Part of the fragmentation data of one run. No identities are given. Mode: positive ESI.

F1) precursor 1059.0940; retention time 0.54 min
strong (>30%): 121.064 138.091 922.014
medium (5-30%): 93.069 112.895 114.895 122.070 139.096 160.039 170.056 241.996 587.454 888.543 923.006 924.014

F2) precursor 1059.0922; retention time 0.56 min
strong (>30%): 121.065 138.091 922.016
medium (5-30%): 93.069 122.069 135.964 139.094 204.041 551.374 923.012
weak (<5%): 924.005

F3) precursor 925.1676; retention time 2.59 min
strong (>30%): 922.008 923.009
medium (5-30%): 174.051 216.092 249.061 261.108 306.012 321.002 468.066 469.969 554.132 598.996 625.109 651.246 677.970 692.776 725.874 756.099 776.858 811.918 827.672 834.050 891.723 920.389 921.192 921.687 922.094 922.222
weak (<5%): 492.065 523.046 558.060 702.911 727.154 747.004 755.897 839.645

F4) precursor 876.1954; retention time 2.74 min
strong (>30%): 152.056
medium (5-30%): 82.033 135.029 153.058 161.060 162.063 174.035 207.075 225.024 225.087 232.082 267.152 288.105 305.050 306.058 344.100 348.076 374.098 385.089 386.089 403.092 488.954 489.253 512.236 549.322 587.309 605.249 618.570 627.109 627.222 631.266 695.965 706.900 717.116 756.016 873.949

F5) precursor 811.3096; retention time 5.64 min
strong (>30%): 425.139 426.141
medium (5-30%): 115.089 118.970 150.074 185.075 270.307 286.845 292.111 331.866 337.166 352.134 392.202 406.731 409.158 413.183 417.091 424.288 425.286 426.179 426.227 427.138 429.143 489.253 509.796 510.016 544.098 564.776 572.779 574.154 577.250 613.232 633.841 656.705 679.238 768.486

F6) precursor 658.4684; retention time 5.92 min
strong (>30%): 244.264
medium (5-30%): 80.944 117.089 119.083 135.078 142.936 158.103 158.911 242.287 244.304 245.266 246.288 285.073 346.879 359.212 392.037 415.012 437.151 437.195 438.201 459.176 461.180 464.747 485.286 513.111 514.191 518.120 521.161 567.150 658.469
weak (<5%): 219.047 316.059 363.008 478.083 571.077 639.077

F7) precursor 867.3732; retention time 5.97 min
strong (>30%): 453.168
medium (5-30%): 437.196 454.171 455.168
weak (<5%): 441.213 456.178

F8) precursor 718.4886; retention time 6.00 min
strong (>30%): 304.285
medium (5-30%): 173.079 234.187 256.265 302.263 305.289 416.223 437.191 438.199
weak (<5%): 120.092 123.075 139.107 166.164 170.085 170.837 197.076 198.987 228.938 239.205 239.236 303.756 351.176 357.226 409.156 411.895 427.175 431.013 437.105 445.109 447.418 481.000 485.181 521.138 572.089 576.532 577.520

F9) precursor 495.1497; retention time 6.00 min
strong (>30%): 437.194
medium (5-30%): 98.982 129.059 135.016 157.065 166.062 174.045 176.065 177.072 184.070 202.102 208.997 215.040 229.821 235.061 303.122 310.080 324.222 365.087 390.892 437.026 437.276 438.194 440.925 455.201
weak (<5%): 127.914 281.067 325.863 370.818 382.282 395.176 439.201 479.384 483.869

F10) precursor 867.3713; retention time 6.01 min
strong (>30%): 453.167
medium (5-30%): 437.192 454.172 455.168
weak (<5%): 453.231 456.171

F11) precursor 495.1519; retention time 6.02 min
strong (>30%): 437.193
medium (5-30%): 102.093 142.171 155.004 167.001 176.073 202.103 228.124 230.937 233.044 239.150 252.065 264.961 277.081 286.182 287.134 313.277 325.221 405.309 428.964 432.748 435.888 438.195 439.202 439.240 440.841 440.941 453.159 477.127

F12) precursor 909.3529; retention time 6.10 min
strong (>30%): 437.193
medium (5-30%): 438.196 439.198 495.152 496.157 497.147 499.162
weak (<5%): 436.028 454.145 491.132 492.171 500.162

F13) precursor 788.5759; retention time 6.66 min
strong (>30%): 184.074
medium (5-30%): 97.105 115.076 122.918 162.049 175.138 195.041 199.183 233.174 247.228 275.706 292.216 304.168 310.941 359.136 362.891 392.824 433.224 466.952 475.128 479.218 525.371 547.101 589.208 599.020 599.871 603.509 604.555 605.551 609.025 614.251 647.593 652.747 718.058 786.605 788.581

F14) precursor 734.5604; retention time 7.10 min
strong (>30%): 184.074
medium (5-30%): 112.118 135.115 183.919 185.073 186.074 189.071 225.086 242.283 264.268 265.274 277.194 296.999 300.928 313.967 314.097 325.902 341.299 363.137 371.152 385.342 392.394 395.160 421.241 423.190 437.254 438.302 470.877 508.279 577.512 586.244 590.685 593.578 676.344 705.879 734.562

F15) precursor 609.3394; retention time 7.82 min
strong (>30%): 609.340
medium (5-30%): 119.083 124.114 132.988 164.939 177.117 179.136 180.103 184.072 208.107 226.957 258.103 286.185 294.906 301.145 302.140 319.116 321.236 322.242 325.723 344.222 345.222 407.272 425.403 425.451 467.377 478.239 486.517 492.326 519.124 550.324 561.926 590.445 594.310 607.471 607.726

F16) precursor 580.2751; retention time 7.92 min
strong (>30%): 93.073 107.000 120.088 216.123 250.820 267.270 278.151 561.264 580.282
medium (5-30%): 111.043 147.014 164.919 179.834 192.923 204.094 205.033 218.071 263.033 264.259 282.291 299.265 343.213 380.880 408.421 437.201 439.412 440.424 461.137 463.193 482.344 491.415 535.369 561.319 562.282 562.492 578.426

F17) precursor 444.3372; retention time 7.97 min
strong (>30%): 101.060 106.979 133.884 135.006 141.979 176.063 177.159 179.106 184.077 202.100 230.064 233.092 267.091 322.081 325.314 335.300 367.354 406.326 444.342
medium (5-30%): 272.284 308.685 428.355

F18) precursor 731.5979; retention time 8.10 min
strong (>30%): 184.073
medium (5-30%): 121.100 162.052 183.213 184.105 185.077 187.079 195.099 205.104 223.158 249.129 282.842 318.800 384.239 392.291 589.552 693.926
weak (<5%): 81.001 137.091 140.065 157.100 177.082 178.118 186.071 271.272 323.288 338.281 339.291 413.171 548.576 576.534 591.589 599.214 628.467 638.735 692.011

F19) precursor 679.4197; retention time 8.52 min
strong (>30%): 679.420
medium (5-30%): 138.054 147.084 184.070 185.077 207.104 268.132 269.128 278.301 313.098 324.193 324.226 324.670 325.211 345.248 350.301 353.277 361.147 379.253 381.268 402.233 415.190 417.185 495.258 497.270 518.493 527.341 536.510 537.506 538.488 549.378 551.320 565.523 578.519 587.275 663.484

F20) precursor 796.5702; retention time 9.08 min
strong (>30%): 184.072
medium (5-30%): 74.105 83.048 101.100 125.004 126.989 129.840 146.982 184.016 201.072 203.121 203.181 205.180 271.232 369.353 453.387 545.354 591.530 612.532 613.508 614.499 615.488 618.581 640.489 650.504 657.489 658.432 734.573 736.518 737.549 740.483 741.546 742.561 756.523 793.581 794.549

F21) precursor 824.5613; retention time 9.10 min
strong (>30%): 184.075
medium (5-30%): 86.099 123.040 137.137 146.991 185.081 186.083 209.114 255.164 265.267 307.129 308.095 385.234 437.749 564.543 574.464 576.495 599.492 641.577 642.040 642.506 642.575 683.519 685.617 686.615 697.487 756.360 756.547 757.532 763.479 764.611 765.570 766.564 767.574 769.768 820.600

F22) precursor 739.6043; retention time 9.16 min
strong (>30%): 184.073 381.297
medium (5-30%): 185.077 382.302 682.479
weak (<5%): 186.076 383.300 558.489 599.504 600.494 684.496 735.570

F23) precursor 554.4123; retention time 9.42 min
strong (>30%): 264.269 411.385 534.522
medium (5-30%): 97.099 117.091 121.100 143.081 160.136 167.078 187.092 206.135 208.155 216.059 216.167 238.112 252.267 253.149 253.265 254.276 256.824 257.226 265.272 266.272 273.220 277.174 278.285 279.303 283.179 283.281 284.287 330.155 411.444 412.386 509.398 551.635 552.407

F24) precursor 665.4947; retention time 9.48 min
strong (>30%): 264.268 665.496
medium (5-30%): 95.086 97.103 98.108 144.078 166.092 200.118 242.280 252.273 268.258 279.153 282.274 285.177 311.313 323.241 339.286 351.201 352.215 397.395 409.263 463.157 471.089 495.259 509.274 522.500 523.466 551.323 579.094 618.697 630.621 631.624 648.623 662.465 662.534 663.469

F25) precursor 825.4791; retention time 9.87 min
strong (>30%): 184.074 305.981 306.980 825.478
medium (5-30%): 82.943 130.092 146.061 155.008 159.111 164.004 203.135 206.059 211.200 264.269 283.998 284.053 433.193 499.817 513.121 541.461 577.530 625.507 641.545 642.576 648.618 648.654 649.474 688.632 695.509 757.446 764.531 766.559 767.651 768.538 772.594 823.465

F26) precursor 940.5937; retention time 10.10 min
strong (>30%): 940.594
medium (5-30%): 121.098 168.042 184.069 206.049 276.174 277.222 283.021 305.969 307.034 307.982 377.128 405.211 415.182 417.179 471.240 517.981 524.244 565.239 581.216 582.241 584.233 626.130 639.307 641.503 647.656 675.355 683.427 688.608 695.365 749.539 752.442 767.545 772.549 803.670 937.905

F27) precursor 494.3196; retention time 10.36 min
strong (>30%): 253.042 309.105 310.113 365.167
medium (5-30%): 98.984 119.087 133.064 147.117 169.090 189.011 189.167 191.072 209.094 233.159 244.926 252.238 255.056 272.219 272.307 284.267 285.815 300.811 309.142 327.113 338.313 341.182 343.772 346.268 359.162 362.186 365.231 366.169 388.369 394.346 415.229 434.329

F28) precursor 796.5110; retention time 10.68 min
strong (>30%): 184.073 738.547
medium (5-30%): 87.041 99.020 112.139 115.074 131.030 137.137 157.114 179.111 206.058 215.159 227.190 258.908 264.269 311.295 521.399 542.477 542.521 543.391 615.398 620.508 663.455 666.556 668.503 697.587 702.623 725.546 725.586 726.566 739.467 739.558 740.573 774.479 793.485 796.504

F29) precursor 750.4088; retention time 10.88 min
strong (>30%): 709.382 710.385 711.382
medium (5-30%): 184.074 605.549 606.556 607.553 695.345 712.386 747.493
weak (<5%): 87.043 87.091 98.104 146.983 167.986 176.142 185.072 185.091 186.079 218.920 251.025 260.091 261.166 261.217 321.850 342.318 361.274 545.573 587.545 606.492 650.166 699.604 699.710 711.452 711.466 713.375

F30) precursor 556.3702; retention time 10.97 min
strong (>30%): 87.063 101.070 115.082 124.087 131.067 142.947 162.051 182.122 184.890 217.102 233.912 250.183 256.282 262.941 264.271 298.315 301.293 301.724 311.337 351.193 353.312 355.197 389.979 393.178 400.420 416.343 418.235 430.331 464.814 509.395 531.841 535.997 536.485 537.529 553.629 554.559

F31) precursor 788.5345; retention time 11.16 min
strong (>30%): 184.075
medium (5-30%): 69.990 85.099 87.042 105.070 157.135 158.126 164.012 164.863 173.155 185.081 196.869 203.133 218.920 233.185 240.239 265.256 282.278 302.012 479.353 489.288 492.380 495.415 496.207 535.397 588.565 617.572 646.536 673.490 675.624 709.369 726.507 745.467 747.495 785.754 786.598

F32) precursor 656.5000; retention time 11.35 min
strong (>30%): 225.074
medium (5-30%): 131.028 133.061 151.073 151.132 152.079 156.982 161.060 179.070 197.086 205.202 207.067 208.071 226.947 247.115 252.263 264.122 269.307 283.262 291.257 308.275 317.218 369.119 370.908 386.376 395.297 397.287 434.265 436.194 484.369 491.007 498.910 532.462 587.533 589.476 589.553

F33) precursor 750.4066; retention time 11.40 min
strong (>30%): 709.378 710.383 711.381
medium (5-30%): 77.946 87.044 117.088 123.119 140.072 148.932 156.112 161.026 184.073 189.014 190.026 208.132 231.157 242.280 251.097 281.136 291.211 334.311 339.147 351.325 377.284 414.270 432.971 435.988 479.364 523.809 524.214 609.538 666.532 695.456 712.366 746.842 748.484

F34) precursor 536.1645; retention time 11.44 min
strong (>30%): 282.277 299.063
medium (5-30%): 101.070 125.979 133.103 147.065 149.047 165.074 221.085 225.042 226.048 239.097 240.091 250.255 254.245 254.282 262.255 264.271 265.281 281.049 281.295 282.051 282.237 283.054 283.283 284.335 299.303 300.064 306.317 337.812 341.011 344.977 355.074 359.031 415.036 533.355

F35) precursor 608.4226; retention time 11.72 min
strong (>30%): 608.423
medium (5-30%): 80.948 87.044 113.887 135.092 141.128 153.151 161.014 162.995 220.211 221.120 235.189 238.229 263.194 279.269 281.294 282.286 286.317 299.300 309.301 311.311 314.282 325.319 326.309 327.337 360.125 424.486 481.171 520.935 541.547 541.816 565.280 583.381 605.525 605.598 606.594

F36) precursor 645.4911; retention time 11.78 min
strong (>30%): 265.273 608.418
medium (5-30%): 87.036 90.978 97.100 115.071 150.097 167.100 171.177 176.077 186.120 195.963 216.920 233.146 264.264 268.292 272.129 310.274 311.294 340.307 341.243 405.983 406.299 413.293 472.325 576.138 576.488 576.541 577.498 577.517 578.489 579.531 609.439 613.410 627.004 627.617

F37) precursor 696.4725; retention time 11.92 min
strong (>30%): 455.193 511.261 567.323 623.385 624.387
medium (5-30%): 100.083 104.970 109.097 110.142 117.082 149.096 169.191 175.129 220.977 228.168 233.171 267.034 285.005 292.307 322.169 369.348 399.168 411.994 417.224 512.270 513.271 567.199 567.422 568.324 575.495 597.452 622.390 623.481 625.383 632.503 694.558

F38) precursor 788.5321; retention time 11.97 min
strong (>30%): 184.071
medium (5-30%): 87.043 99.079 102.104 111.054 120.969 124.085 125.070 125.088 131.028 155.014 158.125 164.010 166.059 172.945 183.092 185.085 186.101 256.235 291.207 309.285 334.318 427.286 436.972 561.153 567.552 601.508 613.478 619.517 657.499 745.465 748.496 784.501 785.621 786.587 786.872

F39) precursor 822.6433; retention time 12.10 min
strong (>30%): 822.643
medium (5-30%): 137.112 171.116 177.114 184.073 200.121 230.989 233.048 299.118 305.978 325.102 350.194 399.317 411.855 440.729 467.365 470.361 523.287 541.394 543.385 598.559 611.482 638.987 677.965 682.569 739.120 740.574 756.542 756.947 764.502 802.723 805.017 806.427 819.572 820.534 820.841

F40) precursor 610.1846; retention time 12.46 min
strong (>30%): 285.010 355.068 356.064
medium (5-30%): 68.963 147.064 148.980 168.205 203.121 221.084 221.106 239.095 240.054 252.267 264.270 267.004 268.955 277.058 281.048 282.057 282.276 282.340 284.278 286.306 304.011 309.037 310.306 321.200 326.966 355.133 357.067 358.067 367.990 400.987 419.996 562.293 603.909

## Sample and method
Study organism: Homo sapiens
Mass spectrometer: maXis
Preparation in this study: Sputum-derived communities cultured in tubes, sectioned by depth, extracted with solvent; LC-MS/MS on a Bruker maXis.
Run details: treatment: untreated; material: sputum culture section
Title: 3D WinCF Tubes
